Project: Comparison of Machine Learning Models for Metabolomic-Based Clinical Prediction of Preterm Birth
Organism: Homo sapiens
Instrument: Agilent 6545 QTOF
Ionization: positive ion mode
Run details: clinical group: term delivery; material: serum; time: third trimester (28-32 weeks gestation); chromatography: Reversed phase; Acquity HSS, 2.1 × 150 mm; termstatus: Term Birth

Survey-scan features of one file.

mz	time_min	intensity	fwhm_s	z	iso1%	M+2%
244.884	13.56	3.0e2	3	-	-	-
187.983	13.57	3.0e2	8	-	-	-
116.972	13.58	2.7e2	8	-	-	-
365.135	13.60	1.3e3	113	-	-	-
157.084	13.62	2.6e2	3	-	-	-
101.071	13.66	2.6e2	3	-	-	-
244.885	13.66	2.6e2	4	-	-	-
447.901	13.73	3.0e2	3	-	-	-
125.972	13.74	3.0e2	2	-	-	-
157.083	13.76	3.3e2	3	-	-	-
113.947	13.76	3.2e2	8	-	-	-
260.931	13.77	3.6e2	5	-	-	-
617.472	13.77	2.8e2	2	-	-	-
379.915	13.78	3.2e2	7	-	-	-
160.948	13.79	3.6e2	3	-	-	-
125.972	13.81	3.0e2	3	-	-	-
113.947	13.82	3.1e2	3	-	-	-
244.885	13.83	3.5e2	11	-	-	-
157.083	13.83	2.6e2	4	-	-	-
101.070	13.84	3.0e2	1	-	-	-
285.911	13.88	2.8e2	3	-	-	-
101.070	13.89	3.1e2	3	-	-	-
113.947	13.92	3.3e2	8	-	-	-
75.945	13.94	3.4e2	5	-	-	-
494.564	13.95	6.2e2	75	-	-	-
157.083	13.95	3.3e2	4	-	-	-
260.931	13.95	2.6e2	4	-	-	-
105.953	13.96	9.8e2	91	-	-	-
366.137	13.96	2.6e2	5	-	-	-
160.948	13.97	3.1e2	7	-	-	-
285.911	13.97	2.7e2	3	-	-	-
337.103	13.97	5.2e2	92	-	-	-
323.883	13.97	3.0e2	4	-	-	-
633.147	13.98	5.1e2	4	1	57	-
379.915	13.99	3.0e2	3	-	-	-
160.949	14.04	3.3e2	4	-	-	-
244.885	14.04	3.2e2	9	-	-	-
102.954	14.06	3.2e2	5	-	-	-
388.210	14.07	5.3e2	10	-	-	-
461.271	14.07	3.2e2	8	-	-	-
617.473	14.08	8.8e2	5	1	37	-
382.224	14.08	6.9e2	4	-	-	-
426.249	14.08	4.7e2	6	-	-	-
542.476	14.08	4.2e2	3	-	-	-
450.211	14.08	3.6e2	3	-	-	-
519.400	14.09	7.6e2	3	-	-	-
341.197	14.09	4.3e2	3	-	-	-
260.931	14.10	3.2e2	2	-	-	-
86.941	14.10	2.6e2	6	-	-	-
252.972	14.11	3.4e2	11	-	-	-
427.245	14.11	2.5e2	3	-	-	-
90.976	14.11	4.1e2	61	-	-	-
447.902	14.13	2.9e2	5	-	-	-
160.948	14.16	3.9e2	11	-	-	-
441.404	14.20	4.1e2	4	-	-	-
418.327	14.20	3.7e2	4	-	-	-
523.599	14.24	4.9e2	74	-	-	-
379.916	14.24	2.5e2	5	-	-	-
285.911	14.25	3.7e2	9	-	-	-
447.902	14.25	3.0e2	6	-	-	-
91.008	14.26	2.9e2	4	-	-	-
144.962	14.26	2.6e2	3	-	-	-
412.319	14.31	5.2e2	232	-	-	-
102.954	14.31	3.4e2	2	-	-	-
86.941	14.31	3.0e2	4	-	-	-
252.973	14.32	3.4e2	2	-	-	-
298.345	14.33	3.1e2	3	-	-	-
260.931	14.34	2.6e2	2	-	-	-
323.883	14.35	3.3e2	23	-	-	-
145.985	14.35	4.3e2	84	-	-	-
388.210	14.35	3.1e2	5	-	-	-
285.911	14.39	3.4e2	10	-	-	-
86.941	14.40	3.1e2	2	-	-	-
413.265	14.40	5.8e2	4	-	-	-
64.016	14.40	2.9e2	3	-	-	-
157.083	14.42	3.0e2	3	-	-	-
102.954	14.43	3.4e2	8	-	-	-
238.907	14.43	2.6e2	3	-	-	-
306.894	14.43	4.3e2	60	-	-	-
393.296	14.48	8.5e2	5	-	-	-
64.016	14.49	2.8e2	2	-	-	-
91.008	14.51	2.4e2	3	-	-	-
269.208	14.51	3.6e2	26	-	-	-
584.261	14.55	3.2e2	4	-	-	-
619.490	14.59	3.5e2	3	-	-	-
101.071	14.59	3.1e2	4	-	-	-
299.138	14.59	3.6e2	5	-	-	-
298.345	14.61	2.7e2	6	-	-	-
190.977	14.64	3.1e2	4	-	-	-
388.210	14.65	5.8e2	17	-	-	-
430.912	14.67	3.1e2	4	-	-	-
115.942	14.69	3.9e2	6	-	-	-
77.940	14.69	3.2e2	6	-	-	-
423.249	14.70	2.8e2	2	-	-	-
614.533	14.70	2.7e2	3	-	-	-
118.086	14.71	5.2e2	10	-	-	-
116.971	14.71	5.6e2	16	-	-	-
86.941	14.71	5.5e2	13	-	-	-
215.888	14.71	3.6e2	9	-	-	-
146.956	14.71	3.5e2	10	-	-	-
246.880	14.72	5.0e2	14	-	-	-
83.996	14.72	3.9e2	4	-	-	-
317.267	14.72	3.0e2	2	-	-	-
187.983	14.73	8.0e2	15	-	-	-
144.962	14.73	4.1e2	20	-	-	-
97.953	14.73	3.9e2	9	-	-	-
111.020	14.73	1.3e3	13	-	-	-
125.972	14.73	6.6e2	18	-	-	-
147.952	14.73	6.0e2	14	-	-	-
93.503	14.73	5.4e2	8	-	-	-
453.784	14.73	3.9e2	6	-	-	-
162.945	14.74	1.3e3	11	-	-	-
92.006	14.74	1.1e3	9	-	-	-
188.978	14.74	1.1e3	17	-	-	-
202.978	14.74	6.7e2	11	-	-	-
190.978	14.74	3.5e2	5	-	-	-
288.903	14.74	2.8e2	5	-	-	-
84.945	14.74	1.4e3	16	-	-	-
87.936	14.74	1.2e3	13	-	-	-
128.963	14.74	1.1e3	12	-	-	-
117.959	14.74	1.1e3	14	-	-	-
71.990	14.74	7.7e2	8	-	-	-
75.945	14.74	6.9e2	13	-	-	-
78.999	14.75	1.2e3	7	-	-	-
57.934	14.75	8.7e2	12	-	-	-
205.968	14.75	6.5e2	12	-	-	-
165.991	14.75	6.3e2	9	-	-	-
100.075	14.76	7.6e2	10	-	-	-
74.938	14.76	4.9e2	17	-	-	-
494.810	14.76	4.7e2	8	-	-	-
247.877	14.76	4.2e2	10	-	-	-
138.980	14.76	1.1e3	9	-	-	-
113.947	14.76	8.1e2	12	-	-	-
102.954	14.76	6.7e2	14	-	-	-
112.018	14.76	6.2e2	11	-	-	-
71.492	14.76	5.2e2	9	-	-	-
285.911	14.77	6.2e2	15	-	-	-
70.495	14.77	6.1e2	10	-	-	-
252.972	14.77	5.5e2	31	-	-	-
163.075	14.77	3.8e2	8	-	-	-
244.885	14.78	6.8e2	16	-	-	-
79.997	14.78	4.5e2	5	-	-	-
204.972	14.78	4.4e2	11	-	-	-
59.930	14.78	3.9e2	13	-	-	-
296.294	14.80	3.4e2	8	-	-	-
99.512	14.80	3.3e2	8	-	-	-
158.154	14.80	3.2e2	4	-	-	-
263.236	14.81	2.9e2	2	-	-	-
299.258	14.82	4.9e2	8	-	-	-
614.533	14.82	3.1e2	3	-	-	-
281.247	14.82	1.4e3	10	-	-	-
620.492	14.83	2.2e2	3	-	-	-
423.250	14.83	3.5e2	18	-	-	-
415.210	14.84	5.2e2	9	-	-	-
597.507	14.88	2.8e2	5	-	-	-
317.267	14.89	6.2e2	11	-	-	-
430.913	14.89	2.9e2	5	-	-	-
876.799	14.91	4.1e2	7	-	-	-
620.492	14.91	3.0e2	6	-	-	-
614.534	14.92	3.5e2	6	-	-	-
294.937	14.92	2.4e2	3	-	-	-
653.427	14.92	1.4e3	13	1	39	43
619.489	14.93	7.3e2	12	-	-	-
395.219	14.96	3.0e2	9	-	-	-
141.958	15.01	3.8e2	5	-	-	-
550.626	15.01	2.8e2	2	-	-	-
380.208	15.02	3.3e2	6	-	-	-
118.122	15.05	3.9e2	4	-	-	-
430.912	15.05	3.6e2	11	-	-	-
294.938	15.06	3.8e2	9	-	-	-
118.122	15.17	4.0e2	11	-	-	-
430.911	15.23	2.5e2	4	-	-	-
143.033	15.24	2.7e2	3	-	-	-
925.014	15.24	2.9e2	18	-	-	-
294.938	15.29	2.3e2	2	-	-	-
430.911	15.50	2.8e2	10	-	-	-
294.938	15.51	2.8e2	6	-	-	-
143.033	15.52	3.1e2	9	-	-	-
925.014	15.56	3.0e2	23	-	-	-
294.938	15.58	3.6e2	3	-	-	-
118.122	15.81	3.9e2	36	-	-	-
430.912	15.87	2.6e2	1	-	-	-
294.937	15.89	3.4e2	6	-	-	-
430.912	15.95	2.7e2	8	-	-	-
143.033	16.06	3.0e2	10	-	-	-
925.014	16.06	2.9e2	11	-	-	-
294.937	16.12	2.8e2	4	-	-	-
143.033	16.14	3.2e2	6	-	-	-
430.911	16.18	2.6e2	3	-	-	-
118.122	16.21	3.7e2	51	-	-	-
430.911	16.27	2.7e2	5	-	-	-
143.033	16.31	4.2e2	6	-	-	-
925.013	16.31	3.2e2	5	-	-	-
143.033	16.37	3.2e2	12	-	-	-
294.937	16.48	2.8e2	8	-	-	-
294.938	16.56	2.5e2	3	-	-	-
925.014	16.69	3.5e2	15	-	-	-
430.912	16.71	2.8e2	3	-	-	-
294.937	16.73	2.5e2	3	-	-	-
118.122	16.93	3.5e2	18	-	-	-
967.063	17.11	2.4e2	2	-	-	-
430.912	17.14	2.8e2	2	-	-	-
294.937	17.23	3.2e2	7	-	-	-
338.339	17.43	2.6e2	3	-	-	-
925.014	17.45	3.4e2	50	-	-	-
143.033	17.47	3.1e2	17	-	-	-
294.937	17.47	2.8e2	5	-	-	-
118.122	17.54	4.8e2	71	-	-	-
430.912	17.55	3.5e2	4	-	-	-
294.938	17.55	3.1e2	4	-	-	-
338.339	17.58	2.8e2	3	-	-	-
925.013	17.70	2.7e2	4	-	-	-
143.033	17.74	3.8e2	14	-	-	-
294.938	17.78	3.3e2	11	-	-	-
430.912	17.81	3.1e2	9	-	-	-
143.033	17.85	3.2e2	8	-	-	-
943.987	17.86	4.9e2	192	-	-	-
143.033	17.95	2.9e2	2	-	-	-
959.961	18.09	5.9e2	193	-	-	-
294.938	18.09	3.2e2	9	-	-	-
430.912	18.18	2.9e2	4	-	-	-
143.033	18.21	3.3e2	6	-	-	-
143.033	18.30	3.6e2	2	-	-	-
430.912	18.38	2.6e2	2	-	-	-
967.063	18.38	2.5e2	3	-	-	-
925.014	18.41	3.8e2	22	-	-	-
143.033	18.46	2.9e2	6	-	-	-
430.912	18.48	3.1e2	4	-	-	-
143.033	18.54	2.4e2	4	-	-	-
294.937	18.55	2.8e2	7	-	-	-
430.912	18.57	2.7e2	2	-	-	-
59.060	18.63	2.5e2	3	-	-	-
118.122	18.64	4.2e2	14	-	-	-
430.911	18.64	3.0e2	8	-	-	-
143.033	18.76	3.5e2	3	-	-	-
925.014	18.78	3.1e2	10	-	-	-
430.911	18.81	3.0e2	7	-	-	-
143.033	18.91	2.9e2	2	-	-	-
